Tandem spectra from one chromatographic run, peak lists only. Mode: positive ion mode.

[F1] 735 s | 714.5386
mass	262.252	263.256	280.264	516.472	250.256	517.484	534.488	281.262	272.258	518.498
I(rel)	1.000	0.229	0.170	0.119	0.098	0.087	0.082	0.048	0.044	0.042

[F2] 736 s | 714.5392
mass	262.252	263.254	250.253	516.477	280.262	534.485	245.225	517.480	233.228	518.492
I(rel)	1.000	0.192	0.128	0.115	0.088	0.082	0.049	0.045	0.039	0.038

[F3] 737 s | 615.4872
mass	615.496	337.273	261.220	335.257	109.101	597.491	95.083	262.223	175.154	147.117
I(rel)	1.000	0.404	0.368	0.253	0.231	0.222	0.221	0.170	0.164	0.158

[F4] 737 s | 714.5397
mass	262.252	263.255	516.476	280.263	250.253	534.487	517.480	272.258	518.491	233.225
I(rel)	1.000	0.188	0.140	0.120	0.109	0.091	0.053	0.048	0.044	0.044

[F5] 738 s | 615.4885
mass	337.272	335.258	261.220	597.487	159.115	135.114	109.101	149.132	147.116	121.100
I(rel)	1.000	0.877	0.506	0.489	0.482	0.464	0.355	0.346	0.342	0.336

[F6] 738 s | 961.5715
mass	961.583	683.362	681.347	682.359	684.369	799.525	800.533	737.543	337.271	335.258
I(rel)	1.000	0.073	0.073	0.024	0.022	0.012	0.008	0.007	0.006	0.005

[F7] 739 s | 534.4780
mass	262.253	263.256	250.253	280.263	272.267	245.224	251.256	307.109	281.260	94.064
I(rel)	1.000	0.192	0.133	0.108	0.068	0.067	0.065	0.060	0.059	0.058

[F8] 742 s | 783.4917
mass	184.072	783.502	505.277	519.292	506.289	185.076	86.097	520.295
I(rel)	1.000	0.337	0.100	0.089	0.033	0.033	0.027	0.026

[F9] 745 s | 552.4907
mass	262.252	263.256	145.101	250.252	280.266	175.145	550.624	105.068	107.086	157.104
I(rel)	1.000	0.259	0.253	0.198	0.192	0.183	0.178	0.172	0.135	0.128

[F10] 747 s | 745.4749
mass	262.252	491.259	184.071	495.291	550.516	263.253	496.291	193.030	121.099	250.256
I(rel)	1.000	0.700	0.667	0.354	0.197	0.184	0.178	0.170	0.169	0.163

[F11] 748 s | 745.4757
mass	745.486	491.257	492.266	184.071	495.299	550.512	262.253	311.258	496.298	551.526
I(rel)	1.000	0.203	0.099	0.067	0.067	0.042	0.037	0.026	0.026	0.022

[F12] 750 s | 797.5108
mass	797.515	795.506	184.073	736.532	211.089	519.287	463.268	185.083	585.431	262.248
I(rel)	1.000	0.266	0.237	0.074	0.059	0.058	0.055	0.048	0.046	0.044

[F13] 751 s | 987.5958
mass	987.607	681.347	175.132	255.130	184.072	709.395
I(rel)	1.000	0.074	0.070	0.063	0.061	0.053

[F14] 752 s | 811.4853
mass	184.073	811.495	185.083	533.269	625.523	753.461	171.112	373.121	535.297	635.500
I(rel)	1.000	0.208	0.133	0.111	0.057	0.048	0.045	0.044	0.042	0.041

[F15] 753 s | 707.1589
mass	707.169	184.071	597.483	357.065	593.449	223.063	299.059	361.028	534.521	285.008
I(rel)	1.000	0.189	0.108	0.105	0.094	0.090	0.088	0.071	0.069	0.066

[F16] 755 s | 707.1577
mass	355.070	356.068	357.070	361.026	299.064	223.063	301.060	184.072	359.029	360.027
I(rel)	1.000	0.900	0.873	0.717	0.550	0.542	0.512	0.497	0.446	0.409

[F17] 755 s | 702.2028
mass	355.069	299.061	184.072	359.028	223.062	285.009	356.070	225.042	357.068	371.099
I(rel)	1.000	0.608	0.553	0.538	0.526	0.430	0.333	0.240	0.156	0.152

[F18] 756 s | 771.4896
mass	771.501	493.275	519.292	184.074	494.281	277.180	520.292	313.267	309.239	127.037
I(rel)	1.000	0.249	0.102	0.064	0.059	0.053	0.041	0.027	0.023	0.019

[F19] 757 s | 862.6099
mass	264.269	520.508	282.278	265.270	521.510	252.266	502.503	844.616	504.511	490.502
I(rel)	1.000	0.365	0.246	0.168	0.105	0.087	0.077	0.052	0.034	0.029

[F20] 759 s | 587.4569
mass	309.241	569.457	261.221	149.131	147.116	335.256	121.100	135.115	495.424	133.100
I(rel)	1.000	0.758	0.631	0.523	0.520	0.517	0.445	0.441	0.403	0.390

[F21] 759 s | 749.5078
mass	309.241	335.259	310.247	261.220	121.100	337.268	587.468	307.223	133.100	336.262
I(rel)	1.000	0.645	0.332	0.320	0.176	0.169	0.157	0.142	0.134	0.126

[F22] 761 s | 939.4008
mass	771.502	772.505	773.505	493.277	491.264	313.268	519.281	771.385	774.486	195.094
I(rel)	1.000	0.395	0.125	0.095	0.065	0.046	0.040	0.038	0.036	0.032

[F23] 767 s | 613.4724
mass	613.480	335.258	261.220	595.471	259.203	159.115	109.101	145.100	135.113	337.274
I(rel)	1.000	0.412	0.224	0.191	0.190	0.180	0.171	0.153	0.134	0.134

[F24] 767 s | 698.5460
mass	262.252	263.255	280.262	184.073	518.496	250.253	256.262	519.497	500.478	264.257
I(rel)	1.000	0.245	0.164	0.102	0.079	0.071	0.047	0.038	0.037	0.034

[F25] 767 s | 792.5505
mass	335.258	336.262	261.221	519.295	595.473	337.268	173.133	262.225	121.101	259.206
I(rel)	1.000	0.235	0.204	0.136	0.105	0.105	0.093	0.075	0.071	0.068

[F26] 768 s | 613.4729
mass	613.482	335.257	261.221	147.116	259.204	133.100	595.472	135.116	109.100	337.272
I(rel)	1.000	0.392	0.278	0.189	0.182	0.182	0.179	0.171	0.170	0.167

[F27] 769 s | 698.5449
mass	262.252	263.256	280.263	518.490	250.253	500.481	184.073	256.264	281.264	264.261
I(rel)	1.000	0.175	0.121	0.081	0.072	0.039	0.036	0.030	0.025	0.024

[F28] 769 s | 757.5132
mass	184.072	335.256	261.219	159.114	121.100	173.130	135.116	369.243	93.067	163.148
I(rel)	1.000	0.448	0.398	0.333	0.328	0.271	0.238	0.233	0.227	0.220

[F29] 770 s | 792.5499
mass	335.258	261.221	336.263	595.474	519.292	149.130	259.204	133.101	147.117	135.118
I(rel)	1.000	0.238	0.228	0.103	0.095	0.073	0.067	0.066	0.063	0.058

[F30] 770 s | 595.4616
mass	310.310	311.305	327.335	312.323	309.323	338.339	282.279	283.285	283.259	328.345
I(rel)	1.000	0.190	0.177	0.161	0.108	0.087	0.080	0.080	0.075	0.073

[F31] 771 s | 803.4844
mass	800.530	184.072	799.519	521.300	801.529	497.309	335.260	522.294	520.298	336.260
I(rel)	1.000	0.809	0.701	0.316	0.290	0.273	0.271	0.187	0.179	0.175

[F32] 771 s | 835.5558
mass	335.257	261.222	336.260	243.210	184.071	149.132	259.206	595.465	613.479	123.116
I(rel)	1.000	0.371	0.275	0.165	0.160	0.140	0.123	0.114	0.110	0.100

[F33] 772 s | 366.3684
mass	284.294	366.372	102.091	285.306	137.092	286.299	74.062
I(rel)	1.000	0.145	0.110	0.107	0.044	0.036	0.032

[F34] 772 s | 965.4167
mass	797.516	798.520	519.292	799.528	797.392	800.537	520.315	798.437	335.255	211.095
I(rel)	1.000	0.438	0.162	0.124	0.045	0.040	0.037	0.031	0.024	0.023

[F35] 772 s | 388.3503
mass	388.356	122.095	107.069	225.039	91.055
I(rel)	1.000	0.683	0.079	0.061	0.045

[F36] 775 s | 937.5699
mass	659.364	797.514	681.344	660.367	682.346	798.531	775.526	776.540	365.107	335.257
I(rel)	1.000	0.405	0.340	0.253	0.242	0.197	0.175	0.118	0.104	0.095

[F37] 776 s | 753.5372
mass	313.274	335.255	261.220	314.279	336.263	573.484	317.249	257.250	184.075	239.233
I(rel)	1.000	0.457	0.273	0.198	0.146	0.105	0.105	0.098	0.086	0.072

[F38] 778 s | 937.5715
mass	681.345	659.362	682.347	775.537	660.367	335.257	683.354	313.274	314.274	776.532
I(rel)	1.000	0.441	0.266	0.174	0.136	0.113	0.080	0.075	0.072	0.069

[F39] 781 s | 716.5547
mass	264.267	252.267	265.271	518.495	282.277	536.501	253.271	506.489	519.494	272.257
I(rel)	1.000	0.167	0.132	0.097	0.071	0.052	0.051	0.038	0.036	0.031

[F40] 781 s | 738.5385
mass	738.548	625.445	261.224	313.272	121.099	351.236	311.150	113.058	159.117	273.218
I(rel)	1.000	0.139	0.108	0.103	0.077	0.066	0.054	0.053	0.046	0.046

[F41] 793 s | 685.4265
mass	685.436	575.506	576.501	313.279	169.027	571.480	572.473	237.216	121.101	156.151
I(rel)	1.000	0.207	0.119	0.100	0.078	0.064	0.063	0.062	0.060	0.057

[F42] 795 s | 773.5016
mass	184.073	495.292	277.175	613.440	496.302	519.286	249.184	121.101	520.297	314.275
I(rel)	1.000	0.925	0.605	0.305	0.276	0.274	0.235	0.233	0.220	0.218

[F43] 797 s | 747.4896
mass	747.497	491.260	497.306	492.260	307.230	498.311	123.031	313.273	314.273	184.072
I(rel)	1.000	0.260	0.104	0.074	0.038	0.036	0.033	0.031	0.027	0.026

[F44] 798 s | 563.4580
mass	313.273	215.178	307.226	233.190	149.131	135.116	314.277	123.119	109.099	159.116
I(rel)	1.000	0.684	0.563	0.465	0.253	0.245	0.205	0.155	0.142	0.134

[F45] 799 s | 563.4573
mass	313.273	233.190	307.228	215.180	135.117	121.100	149.130	314.275	234.194	109.099
I(rel)	1.000	0.614	0.607	0.554	0.303	0.291	0.252	0.222	0.150	0.146

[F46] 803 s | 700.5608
mass	264.268	184.072	265.272	282.281	520.513	283.284	504.512	252.272	266.278	683.532
I(rel)	1.000	0.286	0.222	0.138	0.125	0.069	0.069	0.064	0.046	0.040

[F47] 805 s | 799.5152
mass	521.308	519.290	520.298	522.296	184.074	79.053	519.247	797.530	184.037	158.093
I(rel)	1.000	0.864	0.239	0.228	0.182	0.173	0.167	0.132	0.128	0.123

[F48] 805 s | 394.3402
mass	134.090	322.255	323.256	135.098
I(rel)	1.000	0.559	0.506	0.293

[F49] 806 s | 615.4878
mass	615.496	335.259	337.272	261.221	597.487	121.100	523.452	119.084	175.146	95.083
I(rel)	1.000	0.494	0.487	0.391	0.292	0.246	0.203	0.196	0.195	0.171

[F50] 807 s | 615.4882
mass	615.497	337.272	335.257	261.221	135.116	597.487	109.099	541.461	95.085	161.131
I(rel)	1.000	0.321	0.259	0.240	0.230	0.212	0.141	0.131	0.130	0.121

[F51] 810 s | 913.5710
mass	657.347	251.129	659.364
I(rel)	1.000	0.805	0.675

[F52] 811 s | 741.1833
mass	299.060	359.028	239.095	300.063	167.055	415.036	225.043	281.050	149.045	355.070
I(rel)	1.000	0.543	0.394	0.312	0.295	0.283	0.269	0.261	0.226	0.170

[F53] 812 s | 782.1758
mass	184.072	357.068	356.071	358.062	355.070	185.076	223.064	301.059	285.009	225.054
I(rel)	1.000	0.164	0.160	0.097	0.096	0.090	0.074	0.071	0.066	0.066

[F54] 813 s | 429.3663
mass	165.090	177.088	205.121	191.107	163.112	149.096	166.095	219.139	429.371	233.156
I(rel)	1.000	0.296	0.259	0.250	0.205	0.164	0.129	0.115	0.103	0.102

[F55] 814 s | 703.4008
mass	671.382	703.408	672.385	184.072	645.370	673.387	646.372	483.225	228.152	631.320
I(rel)	1.000	0.696	0.448	0.244	0.205	0.192	0.124	0.122	0.101	0.097

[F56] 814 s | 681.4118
mass	513.241	569.305	537.276	625.359	481.214	535.294	570.305	514.245	593.335	495.263
I(rel)	1.000	0.712	0.484	0.475	0.346	0.328	0.318	0.289	0.227	0.220

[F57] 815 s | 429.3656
mass	165.090	177.090	191.106	205.122	163.111	149.095	219.138	175.111	166.093	429.371
I(rel)	1.000	0.309	0.260	0.225	0.161	0.147	0.109	0.097	0.096	0.076

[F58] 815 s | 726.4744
mass	685.436	686.439	569.304	513.236	625.371	681.422	647.432	552.338	687.439	626.365
I(rel)	1.000	0.557	0.338	0.256	0.207	0.153	0.132	0.112	0.109	0.102

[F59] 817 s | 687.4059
mass	687.413	685.437	685.551	575.499	684.542	576.505	353.171	195.099	685.294	253.100
I(rel)	1.000	0.305	0.099	0.037	0.031	0.024	0.019	0.019	0.017	0.015

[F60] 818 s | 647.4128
mass	479.237	535.297	423.171	591.362	536.306	480.237	379.309	149.129	424.178	119.089
I(rel)	1.000	0.996	0.688	0.677	0.450	0.341	0.161	0.156	0.156	0.123

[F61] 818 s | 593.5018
mass	313.272	337.273	314.279	263.232	338.275	175.146	310.311	575.492	245.224	95.081
I(rel)	1.000	0.628	0.196	0.168	0.143	0.103	0.094	0.094	0.086	0.084

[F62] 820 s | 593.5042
mass	313.274	337.273	338.276	314.276	245.225	575.501	95.085	263.236	109.100	257.248
I(rel)	1.000	0.708	0.193	0.178	0.151	0.146	0.145	0.142	0.116	0.097

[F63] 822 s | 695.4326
mass	535.295	591.358	592.365	647.420	536.298	479.235	509.243	480.231	423.173	453.188
I(rel)	1.000	0.772	0.560	0.546	0.519	0.439	0.305	0.208	0.200	0.164

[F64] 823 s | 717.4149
mass	702.403	669.403	703.402	670.412	402.291	717.421	671.410	497.276	416.303	687.408
I(rel)	1.000	0.851	0.486	0.398	0.190	0.171	0.169	0.156	0.125	0.106

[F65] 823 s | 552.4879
mass	262.252	250.251	280.262	263.256	251.257	245.225	550.620	281.264	96.085	313.185
I(rel)	1.000	0.163	0.138	0.129	0.061	0.052	0.044	0.044	0.035	0.025

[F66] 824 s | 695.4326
mass	591.357	535.297	479.236	647.422	592.367	536.299	648.419	423.174	583.325	527.256
I(rel)	1.000	0.959	0.684	0.616	0.381	0.342	0.254	0.220	0.220	0.209

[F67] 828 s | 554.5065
mass	262.253	280.263	263.255	298.277	250.256	245.220	281.261	95.075	299.282	193.192
I(rel)	1.000	0.209	0.148	0.145	0.127	0.091	0.077	0.067	0.066	0.052

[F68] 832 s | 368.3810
mass	368.386	312.329	130.158	256.263	284.292	139.073	313.323	209.082	131.083	181.059
I(rel)	1.000	0.258	0.148	0.110	0.057	0.056	0.053	0.050	0.047	0.047

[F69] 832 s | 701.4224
mass	701.428	671.381	575.508	573.486	645.366	576.500	122.106	353.114
I(rel)	1.000	0.053	0.046	0.038	0.027	0.026	0.025	0.025

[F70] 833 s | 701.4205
mass	701.430	575.509	671.395	184.072	574.475	183.040	395.247	195.000	641.534	589.475
I(rel)	1.000	0.017	0.016	0.014	0.011	0.009	0.009	0.009	0.008	0.008

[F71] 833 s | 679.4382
mass	549.311	605.373	493.249	661.439	495.263	550.316	606.382	494.259	662.442	551.323
I(rel)	1.000	0.963	0.523	0.513	0.314	0.295	0.264	0.233	0.205	0.183

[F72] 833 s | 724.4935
mass	605.374	661.437	549.313	551.323	685.437	495.262	679.448	607.379	606.383	686.438
I(rel)	1.000	0.913	0.715	0.672	0.672	0.548	0.472	0.436	0.390	0.344

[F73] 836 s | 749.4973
mass	493.279	277.181	621.478	497.314	494.281	148.998	231.174	127.038	475.071	240.230
I(rel)	1.000	0.481	0.369	0.361	0.347	0.291	0.267	0.223	0.203	0.200

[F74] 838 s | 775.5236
mass	495.294	496.298	521.318	522.304	358.347	237.216	137.127
I(rel)	1.000	0.369	0.259	0.190	0.186	0.179	0.164

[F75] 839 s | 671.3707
mass	223.065	177.088	135.115	161.063
I(rel)	1.000	0.972	0.917	0.706

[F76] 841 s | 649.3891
mass	537.275	387.173	593.346	331.109	175.110	363.171	481.210	538.283	307.107	482.215
I(rel)	1.000	0.751	0.424	0.420	0.382	0.377	0.365	0.316	0.316	0.275

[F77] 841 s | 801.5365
mass	801.547	521.309	523.320	631.487	123.037	137.124	522.306	181.078	632.481	519.283
I(rel)	1.000	0.222	0.091	0.062	0.060	0.053	0.053	0.050	0.045	0.045

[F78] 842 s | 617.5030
mass	617.512	540.009	337.268	599.492	477.992	558.021	413.975	455.981	263.237	339.289
I(rel)	1.000	0.846	0.596	0.454	0.438	0.292	0.261	0.220	0.207	0.207

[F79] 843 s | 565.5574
mass	282.279	310.310	299.305	311.309	283.280	327.336	309.322	284.290	281.294	282.233
I(rel)	1.000	0.848	0.279	0.202	0.171	0.124	0.118	0.065	0.058	0.048

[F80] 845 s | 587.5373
mass	313.271	558.015	261.230	335.256	253.138	181.077	559.013	217.076	147.116	475.990
I(rel)	1.000	0.970	0.458	0.323	0.275	0.250	0.247	0.232	0.229	0.224

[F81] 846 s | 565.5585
mass	282.278	310.310	283.281	311.310	309.324	327.335	299.303	281.294	312.317	300.308
I(rel)	1.000	0.860	0.211	0.153	0.146	0.146	0.144	0.135	0.034	0.031

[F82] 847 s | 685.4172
mass	683.553	331.263	109.102	169.023	149.133	117.087	571.460	134.983	253.107	313.277
I(rel)	1.000	0.787	0.474	0.409	0.377	0.372	0.367	0.318	0.315	0.278

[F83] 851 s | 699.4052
mass	699.416	184.070	311.147	135.117	585.452	381.193	573.482	123.036	177.167	237.122
I(rel)	1.000	0.053	0.049	0.045	0.044	0.041	0.040	0.034	0.033	0.031

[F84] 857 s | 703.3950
mass	671.382	672.389	701.425	645.364	673.392	685.399	646.371	631.321	483.222	655.350
I(rel)	1.000	0.512	0.361	0.151	0.113	0.111	0.102	0.098	0.096	0.083

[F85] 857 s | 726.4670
mass	647.420	685.434	648.420	591.366	686.436	552.330	535.298	495.264	649.423	551.324
I(rel)	1.000	0.830	0.535	0.442	0.305	0.221	0.212	0.200	0.158	0.157

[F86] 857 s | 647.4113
mass	535.295	591.361	479.234	592.363	536.300	423.168	480.238	367.107	537.306	593.360
I(rel)	1.000	0.904	0.498	0.392	0.317	0.251	0.171	0.103	0.068	0.044

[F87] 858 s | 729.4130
mass	647.423	648.424	685.437	592.365	686.437	591.366	683.419	649.430	535.299	195.136
I(rel)	1.000	0.576	0.445	0.375	0.351	0.295	0.283	0.271	0.264	0.114

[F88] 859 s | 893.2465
mass	355.071	299.063	356.069	359.029	371.099	429.088	239.092	223.064	285.012	360.022
I(rel)	1.000	0.672	0.550	0.496	0.469	0.461	0.298	0.285	0.236	0.229

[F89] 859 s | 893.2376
mass	355.071	356.069	359.029	299.058	285.007	429.087	167.055	239.095	371.101	372.103
I(rel)	1.000	0.449	0.448	0.393	0.261	0.218	0.184	0.177	0.177	0.176

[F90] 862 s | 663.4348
mass	495.265	551.326	439.202	607.388	496.267	552.328	663.426	608.392	383.138	440.202
I(rel)	1.000	0.592	0.389	0.273	0.239	0.219	0.123	0.109	0.104	0.080

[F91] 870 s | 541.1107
mass	256.264	284.294	311.298	312.298	283.261	285.295	539.271	257.271	283.287	283.046
I(rel)	1.000	0.637	0.502	0.256	0.230	0.210	0.202	0.191	0.191	0.173

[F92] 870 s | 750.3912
mass	709.381	710.383	711.376	712.384	497.279	197.073	277.179	123.080	734.375	711.274
I(rel)	1.000	0.515	0.513	0.220	0.055	0.052	0.047	0.045	0.040	0.040

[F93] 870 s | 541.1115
mass	256.260	311.294	284.291	301.056	299.060	283.259	285.302	223.065	282.273	267.123
I(rel)	1.000	0.757	0.412	0.378	0.357	0.242	0.221	0.186	0.175	0.165

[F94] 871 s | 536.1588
mass	299.062	167.054	282.281	300.062	344.978	239.093	281.054	149.043	415.038	262.256
I(rel)	1.000	0.355	0.265	0.259	0.259	0.227	0.210	0.207	0.176	0.167

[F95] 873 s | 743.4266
mass	741.471	702.402	479.224	741.405	683.425	267.120	117.089	629.461	568.336	535.291
I(rel)	1.000	0.542	0.472	0.385	0.371	0.334	0.328	0.324	0.304	0.301

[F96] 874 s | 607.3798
mass	495.267	439.204	496.269	551.329	440.207	383.142	552.329	327.075	497.261
I(rel)	1.000	0.500	0.389	0.311	0.273	0.175	0.093	0.089	0.069

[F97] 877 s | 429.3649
mass	165.090	177.090	164.081	205.123	163.112	191.105	137.095	149.094	175.108	206.125
I(rel)	1.000	0.193	0.150	0.138	0.128	0.121	0.120	0.115	0.089	0.080

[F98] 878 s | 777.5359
mass	777.547	521.310	497.306	498.318	313.271	121.103	277.147	239.235	336.231	145.044
I(rel)	1.000	0.197	0.181	0.066	0.050	0.049	0.048	0.047	0.043	0.040

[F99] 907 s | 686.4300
mass	686.437	123.041	181.083	684.629	235.130	354.322
I(rel)	1.000	0.058	0.054	0.047	0.044	0.041

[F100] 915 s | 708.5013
mass	495.261	551.327	607.392	663.458	496.268	552.326	664.455	608.393	609.395	439.212
I(rel)	1.000	0.941	0.526	0.259	0.249	0.246	0.240	0.187	0.121	0.117

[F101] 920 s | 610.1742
mass	355.070	239.094	285.011	299.057	356.069	266.995	167.053	418.997	221.087	300.058
I(rel)	1.000	0.635	0.562	0.357	0.264	0.254	0.243	0.215	0.210	0.194

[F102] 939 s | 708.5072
mass	551.326	495.266	607.389	663.452	552.329	608.392	496.273	439.204	664.454	553.336
I(rel)	1.000	0.693	0.582	0.329	0.314	0.292	0.226	0.178	0.156	0.079

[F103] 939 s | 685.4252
mass	685.433	685.276
I(rel)	1.000	0.009

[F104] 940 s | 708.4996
mass	495.267	551.328	607.391	663.451	552.331	496.271	608.394	439.201	664.456	609.403
I(rel)	1.000	0.898	0.801	0.353	0.329	0.292	0.289	0.170	0.132	0.088

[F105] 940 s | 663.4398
mass	495.266	551.331	439.206	607.388	552.336	496.270	608.399	440.205	383.143	663.442
I(rel)	1.000	0.615	0.366	0.319	0.275	0.239	0.126	0.118	0.084	0.054

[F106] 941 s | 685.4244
mass	685.436
I(rel)	1.000

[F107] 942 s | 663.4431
mass	495.264	551.329	439.204	496.270	552.328	607.384	440.207	608.392	383.139	497.270
I(rel)	1.000	0.434	0.337	0.323	0.184	0.139	0.099	0.081	0.071	0.063

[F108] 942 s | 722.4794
mass	685.439	551.328	495.266	607.389	663.454	552.330	496.274	439.203	664.456	608.404
I(rel)	1.000	0.301	0.265	0.160	0.106	0.087	0.067	0.053	0.050	0.048

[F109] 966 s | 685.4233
mass	685.433	181.082	237.106	683.354	123.038	253.103	415.235
I(rel)	1.000	0.011	0.010	0.008	0.006	0.006	0.005

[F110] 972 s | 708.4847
mass	551.332	495.267	607.390	496.268	663.451	552.332	608.395	439.203	664.458	134.978
I(rel)	1.000	0.965	0.612	0.420	0.415	0.329	0.305	0.287	0.255	0.118

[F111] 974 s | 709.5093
mass	551.327	495.265	607.386	663.451	608.393	552.334	496.268	664.461	439.205	609.402
I(rel)	1.000	0.781	0.729	0.342	0.338	0.284	0.283	0.189	0.131	0.090

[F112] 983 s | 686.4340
mass	686.440	496.349	135.907	683.507	169.026	209.078
I(rel)	1.000	0.018	0.017	0.017	0.015	0.015

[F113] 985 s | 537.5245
mass	282.280	283.281	256.264	281.292	299.302	311.294	251.085	293.139	139.125	351.174
I(rel)	1.000	0.229	0.141	0.124	0.099	0.060	0.051	0.049	0.045	0.038

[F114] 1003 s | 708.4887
mass	551.328	495.263	607.389	663.456	496.273	552.331	608.396	664.449	439.201	440.209
I(rel)	1.000	0.924	0.905	0.397	0.349	0.346	0.295	0.168	0.145	0.121

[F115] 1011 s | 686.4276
mass	253.099	311.148	209.079	451.247	123.037	684.651
I(rel)	1.000	0.990	0.879	0.869	0.808	0.798

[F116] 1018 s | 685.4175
mass	123.042	195.094	211.096	249.103	251.128	277.141	683.414
I(rel)	1.000	0.962	0.933	0.876	0.876	0.866	0.819

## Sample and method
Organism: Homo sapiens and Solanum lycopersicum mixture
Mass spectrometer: maXis
Serum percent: 50
Material: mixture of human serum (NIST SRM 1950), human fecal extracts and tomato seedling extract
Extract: 70/30 methanol/water, SPE Oasis HLB
Project: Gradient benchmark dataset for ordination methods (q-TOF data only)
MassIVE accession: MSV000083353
